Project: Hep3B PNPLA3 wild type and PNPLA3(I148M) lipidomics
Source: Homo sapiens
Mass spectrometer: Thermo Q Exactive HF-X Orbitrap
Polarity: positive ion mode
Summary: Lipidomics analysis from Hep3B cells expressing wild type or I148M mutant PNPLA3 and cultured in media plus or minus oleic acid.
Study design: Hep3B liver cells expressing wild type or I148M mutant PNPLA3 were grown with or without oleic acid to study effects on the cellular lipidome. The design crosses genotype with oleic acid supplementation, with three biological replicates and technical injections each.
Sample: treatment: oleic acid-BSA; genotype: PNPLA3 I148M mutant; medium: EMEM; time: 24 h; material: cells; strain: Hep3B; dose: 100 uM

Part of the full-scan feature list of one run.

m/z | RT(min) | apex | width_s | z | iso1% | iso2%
828.7094 | 18.84 | 1.0e6 | 19 | - | - | -
922.8317 | 18.84 | 6.4e5 | 13 | - | - | -
858.6927 | 18.84 | 5.3e5 | 4 | - | - | -
866.7762 | 18.86 | 2.0e6 | 6 | 1 | 51 | 18
794.7236 | 18.86 | 9.9e5 | 6 | 1 | 66 | -
578.5215 | 18.86 | 5.9e5 | 8 | - | - | -
973.7257 | 18.87 | 3.6e6 | 5 | 1 | 68 | 25
682.6135 | 18.87 | 2.3e6 | 4 | - | - | -
855.7259 | 18.87 | 1.8e6 | 11 | - | - | -
989.6988 | 18.87 | 1.4e6 | 5 | 1 | 73 | 42
1024.7966 | 18.87 | 7.3e5 | 4 | - | - | -
687.5692 | 18.87 | 5.9e5 | 4 | - | - | -
1520.0411 | 18.87 | 5.2e5 | 26 | - | - | -
995.7849 | 18.89 | 4.6e6 | 6 | 1 | 57 | 23
1451.9938 | 18.89 | 4.2e6 | 9 | 1 | 89 | 47
994.7854 | 18.89 | 3.5e6 | 6 | - | - | -
947.7095 | 18.89 | 3.0e6 | 5 | 1 | 67 | -
881.7393 | 18.89 | 2.4e6 | 9 | 1 | 34 | 31
1473.9711 | 18.89 | 2.0e6 | 10 | 1 | 98 | 60
938.7803 | 18.89 | 1.5e6 | 7 | 1 | 73 | -
599.5031 | 18.89 | 1.1e6 | 11 | 1 | 41 | -
963.6834 | 18.89 | 1.1e6 | 5 | 1 | 66 | -
214.3809 | 18.89 | 7.4e5 | 13 | - | - | -
923.7096 | 18.90 | 4.6e6 | 10 | 1 | 66 | 30
804.7103 | 18.90 | 4.5e6 | 19 | 1 | 58 | -
964.7953 | 18.90 | 2.9e6 | 11 | 1 | 77 | -
1404.9889 | 18.90 | 1.1e6 | 11 | 1 | 104 | 43
573.4872 | 18.90 | 1.1e6 | 17 | - | - | -
854.7235 | 18.92 | 2.8e6 | 11 | - | - | -
939.6835 | 18.92 | 1.6e6 | 10 | 1 | 67 | -
994.8423 | 18.93 | 2.6e6 | 7 | 1 | 81 | 32
974.7825 | 18.93 | 1.1e6 | 12 | 1 | 62 | -
968.8244 | 18.95 | 2.8e6 | 10 | 1 | 71 | 28
809.6620 | 18.95 | 6.7e5 | 13 | 1 | 74 | -
800.6867 | 18.95 | 6.5e5 | 31 | - | - | -
1431.0053 | 18.96 | 3.1e6 | 11 | 1 | 96 | 42
902.8173 | 18.96 | 1.2e6 | 12 | - | - | -
876.8009 | 18.96 | 9.7e5 | 4 | - | - | -
821.6627 | 18.98 | 4.3e6 | 6 | 1 | 63 | -
895.8086 | 18.98 | 7.2e5 | 13 | - | - | -
940.8812 | 18.98 | 5.4e5 | 7 | 1 | 67 | -
956.7693 | 18.99 | 2.2e6 | 7 | 1 | 85 | -
930.7546 | 18.99 | 1.7e6 | 4 | 1 | 76 | -
896.7112 | 18.99 | 1.4e6 | 5 | - | - | -
837.6365 | 18.99 | 1.3e6 | 7 | 1 | 62 | 25
1481.0200 | 18.99 | 5.8e5 | 19 | 1 | 97 | -
1413.9768 | 18.99 | 5.3e5 | 9 | 1 | 92 | -
1495.0363 | 19.01 | 5.0e6 | 20 | - | - | -
863.6515 | 19.01 | 3.0e6 | 7 | 1 | 50 | 23
904.7941 | 19.01 | 8.0e5 | 7 | - | - | -
397.3461 | 19.01 | 7.3e5 | 4 | - | - | -
983.7885 | 19.01 | 6.9e5 | 9 | - | - | -
898.7520 | 19.02 | 2.4e6 | 7 | 1 | 49 | 17
885.7764 | 19.02 | 5.7e5 | 6 | - | - | -
367.3357 | 19.04 | 5.5e6 | 5 | 1 | 30 | -
992.8271 | 19.04 | 4.0e6 | 5 | 1 | 74 | -
1019.8406 | 19.04 | 6.1e5 | 4 | - | - | -
711.6400 | 19.04 | 6.0e5 | 4 | - | - | -
1020.7994 | 19.05 | 8.1e5 | 16 | - | - | -
204.0977 | 19.05 | 6.2e5 | 14 | - | - | -
771.6467 | 19.07 | 6.7e6 | 8 | 1 | 43 | -
1457.0214 | 19.07 | 4.1e6 | 10 | 1 | 84 | 41
949.7251 | 19.07 | 3.9e6 | 8 | 1 | 63 | 24
787.6195 | 19.07 | 1.6e6 | 8 | - | - | -
467.4091 | 19.07 | 1.5e6 | 7 | 1 | 40 | -
965.6986 | 19.07 | 1.4e6 | 10 | 1 | 72 | 34
1000.7977 | 19.07 | 9.0e5 | 14 | 1 | 79 | -
1439.9958 | 19.07 | 6.0e5 | 11 | - | - | -
747.5674 | 19.07 | 5.2e5 | 156 | - | - | -
854.7231 | 19.08 | 4.9e6 | 5 | 1 | 72 | -
814.6393 | 19.08 | 2.2e6 | 10 | 1 | 46 | -
822.7167 | 19.08 | 1.8e6 | 8 | 1 | 62 | -
495.4409 | 19.08 | 1.8e6 | 8 | 1 | 37 | -
759.6726 | 19.08 | 1.5e6 | 135 | - | - | -
704.6301 | 19.08 | 1.3e6 | 233 | - | - | -
1050.8124 | 19.08 | 1.2e6 | 4 | 1 | 48 | -
725.6874 | 19.08 | 1.2e6 | 180 | - | - | -
840.7647 | 19.08 | 1.0e6 | 5 | - | - | -
835.7567 | 19.08 | 7.1e5 | 12 | - | - | -
743.6383 | 19.08 | 5.4e5 | 8 | - | - | -
999.7411 | 19.09 | 4.2e6 | 5 | 1 | 81 | 31
848.7334 | 19.09 | 3.7e6 | 7 | 1 | 56 | 14
383.3305 | 19.09 | 3.3e6 | 5 | - | - | -
493.4248 | 19.09 | 3.0e6 | 7 | 1 | 42 | -
1021.7967 | 19.09 | 2.9e6 | 6 | 1 | 82 | -
520.5085 | 19.09 | 2.2e6 | 4 | - | - | -
1015.7143 | 19.09 | 2.0e6 | 5 | 1 | 66 | 35
1401.9788 | 19.09 | 1.7e6 | 12 | - | - | -
750.6968 | 19.09 | 1.3e6 | 5 | 1 | 41 | -
939.7397 | 19.09 | 9.8e5 | 9 | 1 | 46 | -
1460.0299 | 19.09 | 7.0e5 | 10 | - | - | -
1423.9592 | 19.09 | 6.5e5 | 11 | - | - | -
1542.3686 | 19.09 | 6.1e5 | 7 | - | - | -
624.5062 | 19.09 | 5.9e5 | 11 | - | - | -
786.2254 | 19.09 | 5.8e5 | 7 | - | - | -
619.5287 | 19.09 | 5.3e5 | 7 | - | - | -
892.7955 | 19.11 | 5.1e6 | 11 | 1 | 68 | 34
521.4562 | 19.11 | 4.9e6 | 10 | 1 | 35 | -
973.7252 | 19.11 | 4.4e6 | 4 | 1 | 69 | -
989.6991 | 19.11 | 1.9e6 | 5 | 1 | 62 | -
1392.9899 | 19.11 | 1.9e6 | 11 | 1 | 89 | 36
911.7092 | 19.11 | 1.5e6 | 7 | 1 | 66 | -
214.3833 | 19.11 | 1.1e6 | 8 | - | - | -
773.6530 | 19.11 | 9.9e5 | 8 | - | - | -
1024.7987 | 19.11 | 9.9e5 | 5 | 1 | 76 | -
1567.3810 | 19.11 | 7.6e5 | 7 | 1 | 100 | 60
400.3205 | 19.11 | 5.7e5 | 30 | - | - | -
813.6366 | 19.12 | 3.4e6 | 11 | - | - | -
885.6941 | 19.12 | 1.1e6 | 8 | 1 | 63 | -
986.8837 | 19.12 | 7.0e5 | 16 | - | - | -
804.7789 | 19.14 | 4.8e6 | 4 | 1 | 45 | 13
944.8216 | 19.14 | 1.5e6 | 15 | - | - | -
1402.9831 | 19.14 | 1.4e6 | 11 | 1 | 47 | -
1483.0352 | 19.14 | 8.5e5 | 10 | 1 | 99 | -
835.6780 | 19.14 | 6.4e5 | 14 | - | - | -
1599.3539 | 19.14 | 5.5e5 | 7 | - | - | -
1424.9633 | 19.15 | 7.9e5 | 10 | - | - | -
391.2836 | 19.15 | 5.7e5 | 104 | - | - | -
892.7383 | 19.17 | 6.5e6 | 5 | 1 | 72 | -
547.4716 | 19.17 | 5.7e6 | 12 | 1 | 35 | -
1449.9715 | 19.17 | 2.0e6 | 10 | 1 | 79 | -
946.8354 | 19.17 | 1.7e6 | 16 | 1 | 75 | -
1046.8174 | 19.17 | 1.6e6 | 5 | 1 | 83 | -
994.8403 | 19.17 | 9.1e5 | 7 | 1 | 96 | -
688.6302 | 19.17 | 9.0e5 | 23 | - | - | -
703.5392 | 19.17 | 7.0e5 | 14 | - | - | -
811.9198 | 19.17 | 6.6e5 | 6 | - | - | -
825.6103 | 19.17 | 6.0e5 | 4 | - | - | -
802.7641 | 19.17 | 5.8e5 | 6 | - | - | -
873.6933 | 19.18 | 7.4e6 | 8 | 1 | 68 | -
932.7693 | 19.18 | 6.0e6 | 11 | 1 | 66 | 26
830.7243 | 19.18 | 4.8e6 | 22 | 1 | 70 | -
1496.0404 | 19.18 | 4.0e6 | 20 | - | - | -
874.7490 | 19.18 | 3.6e6 | 11 | - | - | -
889.6673 | 19.18 | 2.7e6 | 9 | 1 | 68 | 35
1674.3820 | 19.18 | 6.2e5 | 5 | 1 | 133 | -
518.4930 | 19.18 | 6.0e5 | 4 | - | - | -
214.3794 | 19.20 | 1.3e6 | 11 | - | - | -
1593.3946 | 19.20 | 9.1e5 | 4 | - | - | -
637.6236 | 19.20 | 8.3e5 | 34 | - | - | -
246.2425 | 19.20 | 7.2e5 | 20 | - | - | -
569.4559 | 19.20 | 6.9e5 | 5 | - | - | -
1643.4110 | 19.20 | 5.2e5 | 11 | 1 | 138 | -
915.6833 | 19.21 | 4.1e6 | 7 | 1 | 78 | -
1427.9930 | 19.21 | 3.8e6 | 12 | 1 | 99 | 49
950.7789 | 19.21 | 2.8e6 | 7 | 1 | 80 | -
1670.4305 | 19.21 | 1.4e6 | 7 | 1 | 70 | -
937.8026 | 19.21 | 8.1e5 | 6 | - | - | -
595.4709 | 19.21 | 7.9e5 | 4 | - | - | -
889.7668 | 19.21 | 7.5e5 | 8 | - | - | -
1700.3990 | 19.21 | 6.8e5 | 6 | 1 | 158 | -
878.7300 | 19.21 | 6.1e5 | 10 | - | - | -
1001.9053 | 19.21 | 5.6e5 | 12 | - | - | -
1696.4480 | 19.23 | 1.8e6 | 6 | 1 | 40 | -
890.7771 | 19.23 | 1.4e6 | 6 | - | - | -
1695.4444 | 19.23 | 1.1e6 | 7 | - | - | -
865.6631 | 19.23 | 1.0e6 | 4 | - | - | -
330.2636 | 19.23 | 6.1e5 | 25 | - | - | -
864.7629 | 19.23 | 5.7e5 | 4 | - | - | -
411.3618 | 19.24 | 2.9e6 | 4 | 1 | 27 | -
860.7700 | 19.24 | 1.2e6 | 11 | 1 | 79 | -
1594.3987 | 19.24 | 9.5e5 | 10 | 1 | 76 | -
886.7877 | 19.24 | 7.8e5 | 10 | - | - | -
965.9132 | 19.24 | 5.5e5 | 7 | - | - | -
575.5029 | 19.26 | 7.4e6 | 8 | 1 | 37 | -
665.5980 | 19.26 | 4.5e6 | 224 | - | - | -
839.6518 | 19.26 | 4.0e6 | 12 | 1 | 55 | 22
519.4406 | 19.26 | 2.8e6 | 9 | 1 | 50 | -
573.4871 | 19.26 | 2.7e6 | 12 | 1 | 35 | -
875.7522 | 19.26 | 2.5e6 | 11 | 1 | 28 | -
1475.9867 | 19.26 | 1.9e6 | 11 | 1 | 93 | 59
1619.4083 | 19.26 | 1.7e6 | 5 | 1 | 83 | 45
394.3523 | 19.26 | 8.4e5 | 16 | - | - | -
862.7470 | 19.26 | 7.8e5 | 5 | - | - | -
1624.3674 | 19.26 | 6.2e5 | 9 | - | - | -
885.6731 | 19.27 | 5.5e6 | 6 | 1 | 85 | -
1454.0085 | 19.27 | 4.3e6 | 12 | 1 | 105 | 56
901.6468 | 19.27 | 2.5e6 | 5 | 1 | 56 | -
603.4406 | 19.27 | 1.4e6 | 5 | - | - | -
467.3155 | 19.27 | 1.2e6 | 4 | - | - | -
399.2518 | 19.27 | 1.1e6 | 5 | - | - | -
1681.4066 | 19.27 | 1.1e6 | 4 | 1 | 118 | 87
739.5683 | 19.27 | 1.0e6 | 9 | - | - | -
509.3621 | 19.27 | 9.1e5 | 4 | - | - | -
727.5652 | 19.27 | 7.6e5 | 4 | - | - | -
218.2113 | 19.27 | 7.4e5 | 137 | - | - | -
601.5187 | 19.29 | 3.3e6 | 13 | 1 | 44 | -
936.7416 | 19.29 | 2.4e6 | 5 | 1 | 63 | -
645.4890 | 19.29 | 1.3e6 | 5 | - | - | -
671.5032 | 19.29 | 1.3e6 | 6 | - | - | -
535.3777 | 19.29 | 1.2e6 | 5 | - | - | -
664.6964 | 19.29 | 1.2e6 | 4 | - | - | -
868.7912 | 19.29 | 1.1e6 | 5 | - | - | -
781.6121 | 19.29 | 1.1e6 | 5 | - | - | -
441.2991 | 19.29 | 1.1e6 | 5 | - | - | -
659.5070 | 19.29 | 8.9e5 | 10 | - | - | -
504.0404 | 19.29 | 8.0e5 | 21 | - | - | -
455.3149 | 19.29 | 8.0e5 | 4 | - | - | -
420.3319 | 19.29 | 5.9e5 | 22 | - | - | -
577.4233 | 19.29 | 5.6e5 | 6 | - | - | -
